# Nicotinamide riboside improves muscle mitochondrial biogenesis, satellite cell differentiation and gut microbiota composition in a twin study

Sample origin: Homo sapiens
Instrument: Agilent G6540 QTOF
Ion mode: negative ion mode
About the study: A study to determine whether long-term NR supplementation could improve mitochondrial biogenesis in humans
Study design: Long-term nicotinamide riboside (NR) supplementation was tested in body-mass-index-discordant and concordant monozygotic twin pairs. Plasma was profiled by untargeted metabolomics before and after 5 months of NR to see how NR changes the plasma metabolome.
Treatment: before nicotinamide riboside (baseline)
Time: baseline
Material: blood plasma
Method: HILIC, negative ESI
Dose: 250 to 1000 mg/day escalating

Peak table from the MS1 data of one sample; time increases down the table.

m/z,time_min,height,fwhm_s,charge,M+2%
659.000,5.00,8.7e2,10,-,-
600.996,5.00,8.6e2,14,-,-
418.992,5.01,1.2e3,7,-,-
515.000,5.01,1.2e3,17,-,-
332.999,5.01,1.0e3,12,-,-
551.001,5.01,1.0e3,13,-,-
603.005,5.01,9.5e2,12,-,-
622.997,5.01,9.3e2,19,-,-
764.997,5.01,8.6e2,11,-,-
779.008,5.01,8.6e2,7,-,-
352.999,5.01,8.5e2,8,-,-
526.987,5.01,8.1e2,7,-,-
691.001,5.01,8.1e2,20,-,-
376.989,5.02,1.2e3,10,-,-
522.997,5.02,1.1e3,33,-,-
408.996,5.02,1.1e3,13,-,-
380.992,5.02,1.1e3,7,-,-
715.009,5.02,1.0e3,7,-,-
226.997,5.02,1.0e3,3,-,-
280.984,5.02,9.5e2,11,-,-
456.994,5.02,9.3e2,38,-,-
638.999,5.02,8.8e2,5,-,-
504.998,5.02,8.7e2,6,-,-
432.992,5.02,8.7e2,7,-,-
539.000,5.02,8.6e2,6,-,-
644.993,5.02,8.5e2,12,-,-
438.993,5.02,8.4e2,26,-,-
444.988,5.03,1.1e3,15,-,-
452.994,5.03,9.8e2,17,-,-
487.002,5.03,9.5e2,4,-,-
771.002,5.03,9.1e2,6,-,-
259.000,5.03,9.1e2,12,-,-
490.994,5.03,9.1e2,28,-,-
228.992,5.03,8.9e2,4,-,-
649.001,5.03,8.8e2,27,-,-
572.998,5.03,8.4e2,21,-,-
356.998,5.04,1.2e3,7,-,-
465.002,5.04,1.0e3,30,-,-
604.994,5.04,8.9e2,4,-,-
448.996,5.04,8.3e2,4,-,-
